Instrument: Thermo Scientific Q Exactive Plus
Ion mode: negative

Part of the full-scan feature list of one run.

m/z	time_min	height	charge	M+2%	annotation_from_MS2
300.1356	6.19	1.4e6	1	2	C16H18N3O3-
441.0129	6.21	1.3e7	1	92
458.0031	6.21	6.8e6	1	95
445.0067	6.21	3.8e6	1	9
461.9969	6.21	2.0e6	1	9
432.9811	6.21	1.1e6	1	47
395.0073	6.21	1.0e6	1	103
527.0862	6.22	1.3e6	1	92
131.0714	6.24	2.9e7	1	1
132.0748	6.24	1.8e6	1	-
209.0822	6.31	5.9e6	1	1	C11H13O4-
427.2187	6.31	1.7e6	1	4
187.0073	6.43	5.8e6	1	4
172.0981	6.53	2.1e6	1	-
225.1136	6.55	1.2e6	1	1
471.2451	6.61	1.5e6	1	4
189.0772	6.63	1.7e6	1	1
209.0458	6.67	3.2e6	1	1
515.2711	6.88	1.3e6	1	6
165.0558	6.90	6.1e6	-	-
321.1458	6.90	1.5e6	1	2
165.0558	6.93	6.3e6	-	-
173.0820	6.93	1.0e6	1	-
165.0557	7.01	3.2e7	1	1
147.0452	7.01	1.6e6	1	-
165.0558	7.08	6.9e6	-	-
559.2973	7.12	1.2e6	1	6
603.3238	7.35	1.2e6	1	7
217.1084	7.37	1.7e6	1	-
679.3756	7.43	9.7e5	1	8
204.0666	7.49	9.2e7	1	-
409.1404	7.49	8.6e6	1	4
431.1224	7.49	1.3e6	1	4	C22H20N2NaO6-
440.1494	7.53	4.2e6	1	32
520.1065	7.58	1.8e6	1	36
793.5299	7.60	1.8e6	1	13
723.4025	7.61	1.0e6	1	9
767.4507	7.79	1.3e6	1	10
146.9660	7.81	9.9e5	-	-
779.5139	7.83	3.2e6	1	12
793.5297	7.85	3.7e7	1	12
112.9856	7.85	1.4e6	1	-
783.5008	7.85	9.9e5	1	38
810.5204	7.86	4.2e6	1	12
88.1697	7.86	1.9e6	-	-
146.9660	7.86	1.1e6	-	-
144.0455	7.92	8.7e6	1	-
609.1826	7.92	4.1e6	1	7
811.4780	7.96	1.7e6	1	11
241.1083	7.96	1.3e6	1	-
112.9856	7.96	1.0e6	-	-
144.0454	7.97	1.7e7	1	-
283.0677	8.05	1.5e6	1	6
855.5305	8.11	1.5e6	1	12
145.0871	8.12	1.8e6	1	-
157.0871	8.13	1.2e6	1	-	C8H13O3-
252.5727	8.23	2.7e6	2	-
187.0977	8.24	5.0e6	1	1
899.5594	8.25	1.5e6	1	14
943.5701	8.39	1.3e6	1	15
987.5982	8.51	1.3e6	1	15
384.1489	8.52	1.5e6	1	6
445.1903	8.57	1.0e6	1	2
1031.6257	8.63	1.1e6	1	18
424.1547	8.65	1.5e6	1	30	C22H24ClN5O2 [M-H]-
1075.6335	8.75	1.0e6	1	19
317.1508	8.76	3.7e6	1	2
459.1697	8.80	9.9e5	1	3
514.2843	8.83	3.4e6	1	4
112.9856	8.85	1.0e6	-	-
443.1743	8.87	1.2e6	1	3
243.1239	8.93	2.3e6	1	-
297.0981	8.93	1.2e6	1	2	C14H17O7-
283.1187	8.97	2.9e6	1	2
112.9856	8.97	1.0e6	-	-
317.1507	9.03	3.8e6	1	2
357.1014	9.09	5.8e6	1	4
112.9856	9.13	1.0e6	-	-
253.0508	9.19	1.3e6	1	1
589.3030	9.49	3.3e7	1	8
652.2984	9.49	1.2e6	1	9
112.9856	9.67	1.1e6	-	-
442.1903	9.89	1.8e6	1	3	C21H32NO7S-
469.2805	9.90	1.9e6	1	5
423.2750	9.90	9.7e5	1	4	C24H39O6-
112.9856	9.92	1.1e6	-	-
420.2140	9.95	1.4e6	1	3	C21H30N3O6-
412.1799	9.98	1.2e6	1	4
469.2806	10.09	1.4e6	-	-
146.9659	10.12	1.1e6	-	-
407.2799	10.13	5.7e7	1	4	C24H39O5-
453.2854	10.13	3.4e7	1	5
815.5908	10.13	6.7e6	1	14
470.2754	10.13	2.3e6	1	5
492.2966	10.13	1.6e6	1	5
475.2675	10.13	1.3e6	1	5	C25H40NaO7-
485.2215	10.42	1.4e6	1	2
426.1955	10.50	2.2e6	1	3
451.2701	10.60	1.4e7	1	5	C25H39O7-
487.2370	10.60	1.8e6	1	3
405.2642	10.60	1.6e6	1	3	C24H37O5-
271.0613	10.61	1.1e6	1	1
269.0455	10.68	2.7e6	1	1
112.9856	10.71	1.3e6	-	-
427.1794	10.75	1.8e6	1	3
607.3137	10.76	1.3e6	1	8
469.2807	10.78	2.0e6	1	5
449.2543	10.85	1.6e6	1	3	C25H37O7-
471.2419	10.85	8.7e6	1	3
112.9856	10.88	1.3e6	-	-
293.1395	10.90	1.5e6	1	2	C16H21O5-
453.2856	10.94	1.0e6	1	5
469.2264	11.02	1.2e6	1	2
587.2872	11.03	1.5e6	1	8
301.0716	11.05	2.9e7	1	2
112.9856	11.05	1.4e6	-	-
423.2751	11.05	1.1e6	1	4
146.9659	11.05	1.0e6	-	-
469.2802	11.07	1.2e6	-	-
90.6197	11.10	9.9e5	-	-
453.2854	11.11	1.9e8	1	5
407.2797	11.11	1.5e8	1	4
815.5906	11.11	9.4e7	1	16
470.2755	11.11	1.3e7	1	5
90.6209	11.11	5.8e6	-	-
492.2963	11.11	4.4e6	1	7	C27H42NO7-
813.5754	11.11	3.2e6	1	-
837.5976	11.11	2.8e6	1	16
443.2567	11.11	2.6e6	1	32
385.1324	11.11	9.9e5	1	-	C18H25O7S-
405.2644	11.13	3.7e6	1	21	C24H37O5-
475.2673	11.14	1.6e6	1	5
471.2417	11.18	1.4e7	1	4
451.2700	11.20	2.6e6	1	-
487.2369	11.21	5.9e6	1	3
513.3431	11.23	1.2e6	1	6
397.2053	11.23	1.1e6	1	3
357.0617	11.27	8.1e6	1	3
405.2643	11.29	1.0e7	1	-
451.2699	11.29	4.5e6	1	-
329.2332	11.31	7.6e6	1	2
407.2800	11.34	3.1e6	1	4
401.0875	11.35	2.4e7	1	4
536.3226	11.36	3.3e6	1	6	C29H46NO8-
399.1479	11.39	1.9e7	1	3	C19H27O7S-
491.1191	11.42	2.3e7	1	5
605.2976	11.42	1.6e6	1	-
508.1092	11.42	1.3e6	1	5
469.2262	11.43	5.4e6	1	3
375.1845	11.43	3.8e6	1	4
531.2998	11.50	1.2e6	1	4	C27H47O8S-
535.1459	11.50	1.6e6	1	6
469.2264	11.57	1.3e7	1	2
579.1717	11.58	1.5e6	1	6
481.3170	11.60	1.7e6	1	5
471.2421	11.64	5.5e6	1	3
623.1980	11.64	1.3e6	1	8
453.2857	11.65	2.0e7	1	5
407.2800	11.65	1.7e7	1	4
815.5913	11.65	1.1e6	-	-
515.2286	11.68	1.3e6	1	6	C28H35O9-
667.2241	11.68	1.1e6	1	9
589.3031	11.68	1.1e6	1	6
711.2503	11.71	9.9e5	1	-
393.2647	11.71	9.8e5	1	-	C23H37O5-
405.2644	11.77	4.5e7	1	4
811.5599	11.77	4.2e6	1	16
531.2998	11.77	1.5e6	1	4
490.2809	11.77	1.3e6	1	-
451.2700	11.79	3.7e7	1	4	C25H39O7-
473.2520	11.79	1.4e6	1	4	C25H38NaO7-
427.2159	11.79	1.4e6	1	-
556.3312	11.81	1.1e6	1	-
146.9660	11.82	1.1e6	-	-
403.2489	11.82	1.0e6	1	-	C24H35O5-
453.2866	11.83	2.3e6	1	5
449.2543	11.85	2.4e6	1	-	C25H37O7-
556.3311	11.88	1.7e6	1	5
329.2334	11.92	1.1e6	1	2
471.2421	11.95	5.0e6	1	3
112.9856	11.97	2.0e6	-	-
190.9285	11.97	1.0e6	-	-
451.2701	11.99	1.3e6	1	-	C25H39O7-
453.2856	12.00	1.9e7	1	5
294.6195	12.00	3.5e6	2	-
407.2796	12.00	1.3e6	1	-
146.9660	12.00	1.2e6	-	-
286.2388	12.08	1.0e6	1	-	C16H32NO3-
483.3326	12.09	9.0e6	1	6
651.4112	12.10	1.3e6	1	11	C36H59O10-
427.1793	12.13	1.9e7	1	3	C21H31O7S-
515.3044	12.17	3.7e6	1	4
301.6273	12.17	1.5e6	2	-
227.1288	12.18	1.1e7	1	-
437.2905	12.18	3.8e6	1	-	C25H41O6-
465.3215	12.18	3.3e6	1	4
306.1743	12.18	1.1e6	1	-	C14H28NO4S-
146.9659	12.19	1.2e6	-	-
497.2940	12.20	1.3e6	1	4
335.1863	12.21	4.7e6	1	2	C19H27O5-
